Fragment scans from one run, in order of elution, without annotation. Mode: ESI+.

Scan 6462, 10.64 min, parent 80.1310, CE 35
[42.038 [72]  44.046 [278]  45.986 [66]  49.022 [78]  53.038 [89]  60.074 [288]  61.092 [93]  62.088 [999]]

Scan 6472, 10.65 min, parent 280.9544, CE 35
[52.944 [126]  104.992 [999]  165.974 [112]  198.770 [143]  274.725 [120]]

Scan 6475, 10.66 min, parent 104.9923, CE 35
[58.065 [661]  60.081 [330]  77.038 [284]  79.054 [304]  95.049 [999]]

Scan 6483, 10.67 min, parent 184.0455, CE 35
[57.976 [276]  60.958 [353]  69.927 [237]  101.008 [684]  103.898 [301]  119.018 [999]  143.036 [300]]

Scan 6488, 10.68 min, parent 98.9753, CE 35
[42.034 [626]  43.018 [999]  55.054 [399]  56.965 [713]  81.044 [560]]

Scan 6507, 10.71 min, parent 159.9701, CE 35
[42.755 [505]  43.408 [523]  47.468 [579]  61.632 [466]  63.155 [523]  64.578 [514]  64.586 [466]  72.080 [587]  73.914 [465]  76.717 [502]  117.622 [496]  149.586 [607]  149.598 [774]  149.610 [880]  149.622 [892]  149.635 [999]  149.643 [588]  149.666 [517]]

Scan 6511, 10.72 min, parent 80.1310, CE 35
[44.046 [329]  58.070 [79]  60.074 [309]  62.088 [999]  71.104 [74]]

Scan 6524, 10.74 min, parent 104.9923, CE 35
[45.033 [428]  51.023 [546]  58.065 [993]  60.081 [626]  67.052 [338]  95.049 [999]]

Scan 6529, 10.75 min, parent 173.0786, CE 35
[86.096 [112]  90.903 [213]  98.063 [115]  102.018 [122]  124.072 [122]  126.011 [125]  144.856 [112]  173.078 [999]]

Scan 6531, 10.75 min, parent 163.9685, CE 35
[40.987 [273]  45.033 [999]  57.070 [259]  93.018 [155]]

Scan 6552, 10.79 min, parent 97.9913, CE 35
[42.034 [280]  50.073 [219]  56.049 [530]  56.965 [999]]

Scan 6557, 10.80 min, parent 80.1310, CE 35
[42.042 [161]  44.046 [355]  60.074 [241]  61.092 [90]  62.088 [999]  67.921 [69]]

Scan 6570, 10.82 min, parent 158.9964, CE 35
[43.018 [670]  44.058 [399]  47.917 [461]  56.965 [639]  58.065 [999]  72.081 [763]  76.933 [944]  88.992 [477]  113.953 [428]  131.118 [668]  155.199 [449]]

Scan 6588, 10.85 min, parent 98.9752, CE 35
[41.038 [262]  42.034 [383]  43.018 [973]  50.006 [265]  53.038 [320]  55.018 [418]  55.054 [279]  56.965 [999]  70.095 [269]]

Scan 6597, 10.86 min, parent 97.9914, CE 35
[42.034 [320]  56.049 [351]  56.965 [999]  70.065 [281]]

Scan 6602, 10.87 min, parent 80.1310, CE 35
[42.042 [78]  44.046 [298]  53.038 [68]  60.043 [64]  60.074 [284]  61.092 [65]  62.088 [999]  67.953 [60]  74.974 [61]]

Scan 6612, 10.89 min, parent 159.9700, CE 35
[47.917 [837]  53.019 [999]  55.054 [949]  149.098 [885]]

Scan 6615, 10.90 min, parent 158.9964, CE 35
[56.964 [689]  58.065 [606]  67.909 [442]  70.065 [722]  72.044 [465]  72.081 [794]  76.933 [608]  85.947 [498]  91.054 [572]  98.975 [492]  131.117 [999]]

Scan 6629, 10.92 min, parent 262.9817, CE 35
[45.030 [28]  98.975 [204]  104.992 [999]  108.028 [34]  116.986 [61]  149.096 [43]  173.109 [40]  180.978 [122]  198.989 [66]  208.928 [48]  230.979 [42]]

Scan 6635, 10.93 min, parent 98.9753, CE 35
[42.034 [510]  43.018 [795]  44.049 [261]  55.017 [333]  56.965 [999]  62.005 [271]  81.044 [322]]

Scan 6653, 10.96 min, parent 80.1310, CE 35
[42.042 [101]  44.046 [343]  58.070 [75]  60.074 [208]  61.058 [70]  62.088 [999]]

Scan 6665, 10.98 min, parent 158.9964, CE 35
[47.057 [334]  70.065 [369]  72.080 [597]  98.975 [346]  101.906 [365]  128.090 [321]  131.118 [999]]

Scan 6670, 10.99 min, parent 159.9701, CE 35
[43.935 [976]  49.973 [959]  53.010 [902]  55.035 [999]]

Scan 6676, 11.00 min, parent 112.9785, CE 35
[41.038 [571]  42.034 [352]  43.018 [562]  44.049 [999]  70.075 [314]  84.081 [505]]

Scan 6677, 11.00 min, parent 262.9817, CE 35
[62.058 [33]  88.075 [36]  98.975 [165]  104.992 [999]  109.089 [38]  116.986 [46]  180.978 [145]  218.066 [37]  219.745 [45]]

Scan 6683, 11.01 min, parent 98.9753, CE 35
[43.018 [999]  54.034 [293]  56.965 [688]  87.125 [244]]

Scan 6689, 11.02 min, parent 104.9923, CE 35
[51.023 [419]  58.065 [607]  60.080 [938]  77.038 [486]  95.049 [999]  97.920 [304]]

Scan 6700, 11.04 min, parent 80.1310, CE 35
[42.042 [139]  44.046 [340]  60.074 [324]  62.088 [999]]

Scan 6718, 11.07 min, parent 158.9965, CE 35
[51.056 [343]  51.057 [448]  56.965 [481]  58.065 [488]  69.884 [402]  72.044 [375]  72.080 [462]  76.933 [435]  80.099 [309]  95.085 [378]  116.985 [370]  127.094 [307]  131.117 [999]]

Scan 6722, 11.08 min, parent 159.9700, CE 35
[46.199 [538]  50.725 [999]  52.114 [607]  59.456 [547]  71.503 [553]  72.853 [546]  86.199 [557]  92.908 [559]  108.759 [602]  144.810 [519]  157.506 [529]]

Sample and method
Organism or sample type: Homo sapiens
Acquired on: Thermo Orbitrap Fusion Lumos Tribrid
Study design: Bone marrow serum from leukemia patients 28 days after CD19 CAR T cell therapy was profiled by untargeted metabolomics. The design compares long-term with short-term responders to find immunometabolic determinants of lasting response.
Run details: treatment: CD19 CAR T cell therapy; method: HILIC positive; material: bone marrow serum; time: day 28 after CAR T infusion; clinical group: leukemia, long-term responder to CD19 CAR T therapy
Project: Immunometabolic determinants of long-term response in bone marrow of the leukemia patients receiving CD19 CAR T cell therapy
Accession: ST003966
